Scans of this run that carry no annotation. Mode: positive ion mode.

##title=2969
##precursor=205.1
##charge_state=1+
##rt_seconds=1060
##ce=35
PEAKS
122.0 [18];
126.6 [15];
143.2 [4];
177.1 [55];
183.9 [100];
187.1 [49];
195.0 [29];
201.1 [29]

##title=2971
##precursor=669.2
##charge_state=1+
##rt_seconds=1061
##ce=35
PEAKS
214.5 [10];
290.8 [11];
325.0 [22];
345.4 [34];
392.4 [12];
499.9 [29];
501.0 [21];
507.2 [46];
529.2 [100];
632.9 [44]

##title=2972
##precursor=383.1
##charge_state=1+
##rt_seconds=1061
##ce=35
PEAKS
106.0 [41];
181.6 [22];
183.1 [34];
185.0 [20];
205.0 [61];
228.9 [24];
262.7 [15];
264.7 [32];
291.0 [49];
291.9 [100];
293.1 [43];
310.4 [50];
311.1 [15];
321.0 [37];
323.1 [67];
329.3 [8];
342.1 [12];
347.0 [95];
365.2 [96];
365.9 [39]

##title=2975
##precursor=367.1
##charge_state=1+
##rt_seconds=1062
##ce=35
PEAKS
205.0 [100]

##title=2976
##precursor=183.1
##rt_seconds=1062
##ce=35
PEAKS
128.9 [8];
146.9 [49];
165.0 [100]

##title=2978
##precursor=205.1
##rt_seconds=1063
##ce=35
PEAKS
108.2 [15];
109.0 [18];
115.1 [22];
143.1 [51];
177.0 [26];
183.9 [18];
187.0 [100];
188.0 [73]

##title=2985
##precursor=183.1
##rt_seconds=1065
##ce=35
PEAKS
128.9 [13];
141.9 [4];
146.9 [50];
164.9 [100]

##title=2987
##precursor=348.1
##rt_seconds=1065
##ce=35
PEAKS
119.1 [4];
136.0 [100];
318.2 [5];
321.2 [4];
326.9 [5];
330.0 [15];
330.6 [6];
336.0 [25];
341.9 [67]

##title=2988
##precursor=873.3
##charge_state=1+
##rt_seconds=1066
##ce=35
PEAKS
529.2 [12];
701.7 [100];
711.3 [10];
780.3 [21];
855.6 [6]

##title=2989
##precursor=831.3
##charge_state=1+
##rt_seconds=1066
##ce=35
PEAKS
325.1 [6];
487.1 [100];
571.2 [21];
669.1 [22];
732.9 [9];
747.4 [35];
815.8 [5]

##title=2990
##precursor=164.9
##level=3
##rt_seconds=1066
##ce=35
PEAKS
128.9 [19];
146.9 [100]

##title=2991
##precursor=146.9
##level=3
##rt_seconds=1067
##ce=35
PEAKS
58.7 [11];
68.9 [100];
83.0 [22];
111.0 [6];
128.9 [57]

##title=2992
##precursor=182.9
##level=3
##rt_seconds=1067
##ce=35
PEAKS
146.9 [11];
164.9 [100]

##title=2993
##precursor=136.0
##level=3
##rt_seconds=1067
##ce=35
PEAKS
114.6 [100]

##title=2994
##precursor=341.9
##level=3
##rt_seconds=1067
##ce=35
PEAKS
152.9 [5];
180.0 [6];
185.0 [6];
305.5 [21];
315.0 [29];
321.1 [42];
326.7 [100];
336.1 [67]

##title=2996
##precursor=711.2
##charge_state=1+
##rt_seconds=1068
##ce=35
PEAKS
367.2 [100];
529.3 [10];
613.5 [5]

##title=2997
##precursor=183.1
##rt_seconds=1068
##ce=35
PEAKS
129.0 [9];
146.9 [49];
164.9 [100]

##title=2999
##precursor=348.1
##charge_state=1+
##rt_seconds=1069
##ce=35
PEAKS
119.0 [6];
136.0 [100];
310.0 [5];
318.3 [3];
336.2 [10];
341.9 [19]

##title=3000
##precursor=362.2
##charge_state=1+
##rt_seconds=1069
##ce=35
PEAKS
146.0 [5];
150.0 [4];
161.8 [4];
177.4 [3];
183.1 [24];
215.2 [4];
249.1 [3];
264.2 [5];
265.0 [4];
265.7 [4];
281.2 [4];
321.0 [3];
326.2 [16];
327.3 [10];
344.4 [52];
345.0 [100]

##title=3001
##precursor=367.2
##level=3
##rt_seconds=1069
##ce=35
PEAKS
204.8 [100]

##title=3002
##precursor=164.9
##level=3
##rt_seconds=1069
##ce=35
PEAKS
128.9 [25];
147.0 [100]

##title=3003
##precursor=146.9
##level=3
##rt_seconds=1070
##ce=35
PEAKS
65.7 [20];
68.9 [100];
80.9 [6];
100.9 [5];
103.1 [4];
111.0 [18];
125.1 [20];
129.0 [54]

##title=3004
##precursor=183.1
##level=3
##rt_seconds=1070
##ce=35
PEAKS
112.1 [23];
128.7 [5];
147.0 [100];
165.0 [77]

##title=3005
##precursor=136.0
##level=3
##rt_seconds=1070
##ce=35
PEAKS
106.6 [100]

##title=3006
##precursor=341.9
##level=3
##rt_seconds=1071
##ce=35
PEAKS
298.0 [19];
314.7 [67];
318.3 [44];
324.0 [39];
330.2 [100]

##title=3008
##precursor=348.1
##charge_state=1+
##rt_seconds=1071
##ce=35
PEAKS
118.9 [6];
135.9 [100];
311.7 [5];
323.7 [4];
324.6 [3];
330.2 [8];
335.9 [11];
336.6 [5];
341.9 [13]

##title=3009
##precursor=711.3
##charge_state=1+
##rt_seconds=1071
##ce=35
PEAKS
367.2 [100]

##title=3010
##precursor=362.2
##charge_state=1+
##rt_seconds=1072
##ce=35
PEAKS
183.1 [9];
229.3 [10];
271.5 [4];
344.8 [100]

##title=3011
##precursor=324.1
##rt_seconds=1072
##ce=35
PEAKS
112.0 [24];
268.1 [100]

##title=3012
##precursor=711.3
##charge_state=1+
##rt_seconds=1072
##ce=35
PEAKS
350.2 [66];
367.6 [100];
368.6 [75];
369.9 [39];
530.3 [96];
694.0 [16]

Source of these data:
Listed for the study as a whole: food metagenome, blank sample
Instrument: LTQ-FT (Thermo Fisher Scientific)
Sample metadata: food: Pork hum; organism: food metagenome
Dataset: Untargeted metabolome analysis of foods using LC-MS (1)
